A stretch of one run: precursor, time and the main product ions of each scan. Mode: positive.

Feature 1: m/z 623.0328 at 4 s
m/e, Int.
289.944, 63
331.956, 100
393.970, 165
411.982, 38
413.975, 124
415.976, 97
455.988, 190
475.993, 177
477.990, 276
540.005, 783
541.011, 80
558.017, 266
559.024, 101
623.031, 1000

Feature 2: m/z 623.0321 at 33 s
m/e, Int.
287.947, 66
289.942, 115
291.936, 89
331.954, 68
393.971, 143
413.981, 73
415.970, 104
455.988, 145
475.995, 211
477.989, 318
540.007, 824
540.999, 68
558.014, 295
623.033, 1000

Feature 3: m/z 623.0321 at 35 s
m/e, Int.
269.942, 71
289.948, 58
331.957, 119
351.963, 96
393.974, 173
413.979, 96
415.975, 69
455.984, 113
475.992, 147
477.988, 388
540.006, 999
541.010, 150
558.018, 201
623.032, 1000

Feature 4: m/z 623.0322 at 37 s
m/e, Int.
289.942, 81
351.964, 63
391.974, 78
393.974, 210
413.978, 97
415.973, 125
455.991, 149
457.978, 84
475.993, 267
477.985, 279
540.005, 851
541.005, 138
558.017, 249
623.032, 1000

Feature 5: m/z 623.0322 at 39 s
m/e, Int.
331.950, 72
333.950, 61
351.965, 79
393.969, 111
413.974, 107
415.974, 116
455.985, 150
475.997, 136
477.987, 208
478.991, 48
540.007, 920
541.009, 93
558.012, 159
623.034, 1000

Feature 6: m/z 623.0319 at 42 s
m/e, Int.
289.943, 73
331.954, 92
351.958, 79
353.955, 66
393.969, 144
413.978, 85
415.977, 89
455.987, 146
475.992, 233
477.990, 269
540.006, 1000
541.012, 86
558.017, 282
623.033, 901

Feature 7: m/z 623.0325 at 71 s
m/e, Int.
309.945, 60
331.952, 135
333.945, 52
393.966, 126
395.960, 59
413.979, 90
415.972, 142
455.988, 111
475.992, 137
477.987, 302
540.007, 761
541.011, 86
558.016, 272
623.032, 1000

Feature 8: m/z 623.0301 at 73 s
m/e, Int.
289.947, 51
331.952, 62
351.963, 68
393.970, 106
413.974, 97
415.972, 61
455.987, 172
457.984, 86
475.990, 125
477.992, 234
540.006, 836
541.010, 82
558.015, 216
623.032, 1000

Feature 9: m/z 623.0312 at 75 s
m/e, Int.
125.988, 74
331.956, 89
351.961, 98
373.963, 53
393.970, 213
413.977, 102
415.980, 104
455.992, 165
475.997, 186
477.987, 430
540.005, 976
541.006, 100
558.020, 398
623.033, 1000

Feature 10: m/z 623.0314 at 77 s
m/e, Int.
329.956, 74
333.949, 79
353.963, 78
393.974, 187
413.974, 132
415.973, 106
455.990, 178
475.996, 171
477.989, 374
478.992, 75
540.006, 995
541.007, 75
558.017, 303
623.032, 1000

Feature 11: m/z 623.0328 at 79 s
m/e, Int.
289.944, 61
331.955, 96
351.957, 109
393.971, 200
413.979, 133
415.973, 157
455.984, 92
457.986, 90
475.994, 250
477.991, 378
540.006, 995
541.007, 91
558.015, 303
623.031, 1000

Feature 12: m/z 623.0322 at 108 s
m/e, Int.
289.944, 84
331.952, 104
333.948, 68
353.957, 67
393.975, 185
413.978, 126
415.972, 119
455.989, 166
475.990, 168
477.987, 285
540.006, 852
541.007, 105
558.017, 274
623.033, 1000

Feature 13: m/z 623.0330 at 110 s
m/e, Int.
289.946, 93
331.952, 61
351.960, 68
393.969, 162
413.973, 80
415.972, 112
455.984, 78
457.988, 65
475.996, 175
477.991, 277
540.008, 1000
541.009, 96
558.014, 186
623.031, 786

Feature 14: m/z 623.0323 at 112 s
m/e, Int.
331.956, 77
351.955, 62
373.966, 61
393.970, 180
395.966, 78
413.979, 79
415.972, 141
455.985, 170
475.994, 222
477.991, 403
540.006, 1000
541.013, 97
558.018, 218
623.033, 969

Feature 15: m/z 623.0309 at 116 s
m/e, Int.
289.935, 84
331.952, 100
351.959, 119
393.971, 234
413.976, 120
415.975, 157
455.987, 199
475.990, 183
477.991, 326
478.978, 99
540.005, 1000
541.009, 149
558.014, 386
623.030, 914

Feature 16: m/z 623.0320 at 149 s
m/e, Int.
331.954, 145
349.966, 48
351.958, 61
393.972, 170
413.978, 105
415.971, 109
455.986, 138
457.982, 60
475.991, 229
477.991, 322
540.006, 757
541.011, 143
558.018, 193
623.030, 1000

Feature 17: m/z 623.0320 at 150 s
m/e, Int.
289.941, 69
290.925, 103
331.956, 68
333.945, 129
393.968, 205
413.974, 70
415.973, 148
455.989, 116
475.992, 200
477.991, 418
540.008, 867
541.013, 140
558.025, 225
623.034, 1000

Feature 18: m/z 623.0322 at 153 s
m/e, Int.
329.958, 53
331.949, 70
351.955, 79
393.970, 174
413.975, 116
415.972, 82
455.979, 99
457.978, 51
475.990, 122
477.988, 237
540.007, 708
541.016, 130
558.014, 303
623.034, 1000

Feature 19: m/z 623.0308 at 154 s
m/e, Int.
331.947, 105
351.961, 102
353.955, 83
373.964, 95
393.972, 125
395.964, 89
413.978, 115
455.982, 138
475.994, 221
477.991, 301
540.006, 958
541.005, 182
558.011, 311
623.032, 1000

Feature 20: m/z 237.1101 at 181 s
m/e, Int.
119.083, 123
123.082, 150
135.080, 100
151.039, 165
154.065, 289
155.064, 131
169.075, 227
181.077, 361
182.061, 266
191.069, 1000
192.069, 98
209.073, 228
217.087, 178
235.094, 120

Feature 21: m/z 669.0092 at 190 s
m/e, Int.
169.975, 51
171.975, 42
274.998, 104
276.996, 51
345.001, 1000
346.006, 119
346.998, 465
348.002, 61
348.999, 47
364.988, 74
366.987, 48

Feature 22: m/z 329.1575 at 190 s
m/e, Int.
86.938, 173
109.064, 97
119.071, 98
145.049, 113
163.073, 111
165.066, 1000
166.070, 218
169.085, 81
170.062, 87
255.116, 88
261.989, 389
278.991, 167
279.997, 130
329.160, 104

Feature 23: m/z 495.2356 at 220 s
m/e, Int.
123.041, 35
135.116, 50
136.061, 269
137.059, 62
149.132, 48
154.075, 20
209.085, 22
237.106, 18
251.087, 19
267.114, 19
325.162, 26
451.246, 43
477.230, 25
495.236, 1000

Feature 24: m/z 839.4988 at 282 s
m/e, Int.
839.501, 1000

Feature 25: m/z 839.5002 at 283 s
m/e, Int.
632.371, 5
645.398, 6
811.504, 9
839.500, 1000

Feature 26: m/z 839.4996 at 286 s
m/e, Int.
123.039, 126
123.079, 73
139.073, 73
164.076, 65
179.069, 64
195.099, 81
209.080, 90
223.098, 64
255.120, 170
295.147, 78
369.189, 95
381.185, 71
395.169, 67
839.503, 1000

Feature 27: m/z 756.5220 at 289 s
m/e, Int.
123.043, 263
137.057, 177
181.084, 275
193.081, 167
197.080, 165
237.112, 193
253.142, 166
255.121, 182
255.169, 378
326.244, 559
354.239, 1000
355.241, 215
439.292, 740
508.307, 418

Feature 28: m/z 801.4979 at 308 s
m/e, Int.
123.042, 68
181.082, 28
195.096, 31
197.076, 35
207.102, 21
223.095, 35
237.114, 23
253.104, 44
279.154, 22
311.146, 27
325.160, 23
327.144, 33
383.205, 22
801.498, 1000

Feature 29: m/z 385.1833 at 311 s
m/e, Int.
106.064, 218
121.062, 98
123.041, 84
123.080, 49
132.043, 153
150.054, 1000
151.058, 129
183.060, 49
255.121, 94

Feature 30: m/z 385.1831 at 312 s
m/e, Int.
106.065, 371
123.079, 47
132.044, 105
150.054, 1000
151.058, 126
192.105, 57
311.203, 115
383.185, 231

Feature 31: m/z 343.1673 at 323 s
m/e, Int.
95.087, 43
97.063, 47
106.065, 633
107.066, 101
132.044, 113
137.096, 56
150.055, 1000
151.059, 101
287.056, 58

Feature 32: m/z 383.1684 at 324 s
m/e, Int.
121.062, 45
123.079, 74
123.117, 62
135.115, 40
161.059, 41
267.103, 62
269.152, 65
297.149, 50
311.164, 1000
312.168, 210
339.158, 291
340.161, 87
353.174, 98
381.171, 137

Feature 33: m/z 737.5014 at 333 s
m/e, Int.
97.065, 98
123.041, 189
137.055, 110
179.067, 139
181.083, 179
197.077, 149
209.081, 107
221.077, 90
225.107, 89
237.111, 115
251.126, 112
293.134, 93
403.203, 100
737.499, 1000

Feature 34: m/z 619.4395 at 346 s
m/e, Int.
109.100, 65
123.042, 82
123.080, 71
181.082, 59
193.083, 55
197.076, 62
255.121, 96
267.119, 55
388.253, 55
455.989, 55
477.980, 95
540.007, 266
558.018, 80
619.440, 1000

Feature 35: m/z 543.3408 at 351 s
m/e, Int.
123.041, 78
137.058, 47
139.072, 57
149.073, 51
181.082, 104
195.097, 79
197.079, 107
209.080, 54
223.093, 51
237.111, 63
407.241, 627
408.248, 133
487.274, 92
543.341, 1000

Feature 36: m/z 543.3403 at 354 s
m/e, Int.
113.058, 60
123.041, 118
123.080, 96
197.077, 153
223.096, 79
239.087, 55
255.121, 66
267.123, 69
283.114, 53
295.149, 76
329.160, 58
407.240, 1000
408.245, 271
543.340, 293

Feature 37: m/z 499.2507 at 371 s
m/e, Int.
123.041, 1000
139.072, 512
163.072, 477
179.069, 614
181.080, 726
183.061, 479
193.084, 458
195.101, 618
209.078, 625
237.108, 514
253.106, 552
253.141, 629
283.115, 603
295.153, 459

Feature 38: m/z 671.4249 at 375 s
m/e, Int.
360.215, 437
361.218, 98
407.241, 415
408.245, 91
409.248, 19
615.359, 48
616.364, 21
671.425, 1000

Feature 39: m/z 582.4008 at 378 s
m/e, Int.
169.049, 226
202.122, 165
204.138, 305
230.117, 865
232.133, 1000
233.137, 155
248.128, 209
258.113, 169
260.128, 121
276.123, 844
277.126, 156
294.133, 304
304.118, 423
322.129, 563

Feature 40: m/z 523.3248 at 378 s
m/e, Int.
209.079, 27
465.249, 73
467.261, 62
521.309, 514
523.325, 1000

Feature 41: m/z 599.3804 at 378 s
m/e, Int.
123.042, 219
169.049, 236
204.138, 215
230.117, 664
232.133, 911
276.123, 815
294.134, 329
302.103, 215
304.118, 484
322.128, 1000
331.153, 212
378.191, 196
546.305, 551
548.319, 642

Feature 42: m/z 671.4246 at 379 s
m/e, Int.
123.041, 189
137.057, 101
151.074, 103
209.078, 100
271.062, 172
360.216, 570
361.217, 119
375.193, 145
376.198, 148
407.242, 753
408.246, 208
449.263, 151
450.268, 250
671.424, 1000

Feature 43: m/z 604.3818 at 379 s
m/e, Int.
546.304, 109
547.306, 40
548.318, 93
602.367, 959
604.381, 1000

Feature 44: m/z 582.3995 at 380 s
m/e, Int.
123.041, 140
179.033, 206
181.082, 101
230.117, 1000
231.119, 229
232.132, 152
260.092, 105
274.106, 212
276.122, 453
292.117, 101
302.102, 230
320.110, 99
322.126, 127
332.188, 175

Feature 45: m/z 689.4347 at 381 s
m/e, Int.
123.040, 34
137.058, 31
195.098, 29
197.077, 33
251.105, 32
279.104, 29
307.098, 60
329.159, 38
353.173, 37
381.168, 41
472.268, 32
517.325, 46
633.370, 55
689.435, 1000

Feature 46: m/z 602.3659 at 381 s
m/e, Int.
123.040, 140
179.106, 67
181.084, 90
209.079, 74
223.093, 92
237.092, 109
251.109, 90
279.105, 72
329.157, 109
353.174, 125
543.431, 69
546.301, 140
548.320, 116
602.367, 1000

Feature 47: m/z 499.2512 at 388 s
m/e, Int.
121.061, 356
123.041, 1000
137.055, 440
181.084, 867
193.082, 441
195.100, 631
197.076, 340
209.078, 371
221.115, 319
237.111, 440
255.119, 430
295.151, 344
369.189, 313
497.277, 327

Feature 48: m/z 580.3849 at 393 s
m/e, Int.
123.040, 212
123.081, 144
137.055, 174
181.085, 154
246.114, 144
281.135, 152
295.152, 153
302.175, 292
323.151, 151
330.170, 216
348.181, 203
404.242, 315
478.316, 237
580.386, 1000

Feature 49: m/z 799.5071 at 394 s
m/e, Int.
123.042, 33
184.073, 98
197.077, 21
237.109, 23
255.121, 20
279.156, 86
280.161, 23
295.153, 19
407.238, 29
663.408, 121
664.412, 29
743.448, 32
797.491, 35
799.508, 1000

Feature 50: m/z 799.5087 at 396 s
m/e, Int.
123.041, 21
151.073, 49
184.073, 39
219.122, 38
279.156, 95
360.215, 24
407.241, 521
408.244, 93
488.299, 363
489.302, 95
663.409, 150
664.412, 55
799.509, 1000

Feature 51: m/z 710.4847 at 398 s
m/e, Int.
284.129, 715
286.144, 452
302.139, 721
312.124, 261
314.139, 225
330.134, 1000
332.150, 234
348.145, 677
358.129, 268
376.141, 920
377.145, 195
386.196, 442
394.151, 308
404.208, 231

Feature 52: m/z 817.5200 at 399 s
m/e, Int.
123.042, 12
137.056, 7
193.083, 5
209.078, 6
645.407, 14
732.468, 28
733.477, 8
761.460, 28
762.463, 13
817.521, 1000

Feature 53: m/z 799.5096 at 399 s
m/e, Int.
184.073, 158
237.109, 131
407.242, 311
430.204, 142
447.215, 126
488.294, 159
503.277, 183
504.275, 152
577.348, 261
578.350, 510
651.419, 133
652.430, 167
732.460, 146
799.509, 1000

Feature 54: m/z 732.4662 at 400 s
m/e, Int.
674.389, 43
676.403, 57
730.452, 670
732.466, 1000

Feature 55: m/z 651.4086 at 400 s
m/e, Int.
279.157, 41
593.328, 41
595.346, 63
596.352, 25
649.394, 425
651.409, 1000

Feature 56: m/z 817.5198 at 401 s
m/e, Int.
123.042, 25
137.056, 19
181.079, 17
195.100, 16
197.078, 27
235.131, 15
237.111, 20
251.129, 16
255.119, 21
441.210, 14
761.453, 27
814.528, 27
815.527, 16
817.521, 1000

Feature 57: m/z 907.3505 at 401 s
m/e, Int.
123.040, 312
137.056, 194
195.101, 201
197.077, 221
223.092, 222
235.130, 220
253.106, 191
267.121, 300
385.187, 219
407.239, 319
488.290, 184
651.408, 641
652.415, 225
907.356, 1000

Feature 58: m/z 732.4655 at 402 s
m/e, Int.
123.041, 26
137.056, 13
181.085, 17
197.078, 18
209.079, 15
223.092, 18
237.109, 13
255.121, 18
279.156, 16
674.386, 29
676.403, 58
677.402, 22
730.450, 310
732.466, 1000

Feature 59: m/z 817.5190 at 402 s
m/e, Int.
123.041, 141
137.057, 82
181.083, 88
195.099, 84
197.078, 73
209.079, 78
255.118, 73
267.118, 68
369.187, 60
385.183, 76
407.240, 69
443.218, 68
814.520, 112
817.520, 1000

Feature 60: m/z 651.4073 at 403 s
m/e, Int.
123.040, 200
137.057, 99
181.083, 101
193.085, 142
209.080, 187
237.109, 106
295.156, 130
369.189, 96
381.189, 96
593.328, 96
649.326, 116
649.395, 560
649.453, 158
651.410, 1000

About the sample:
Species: Malassezia restricta
Mass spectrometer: impact HD
Preparation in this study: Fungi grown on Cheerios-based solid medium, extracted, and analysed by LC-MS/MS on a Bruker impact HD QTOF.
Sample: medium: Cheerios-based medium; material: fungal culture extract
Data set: Metabolomic fungi samples grown on a Cheerios-based medium UPDATED
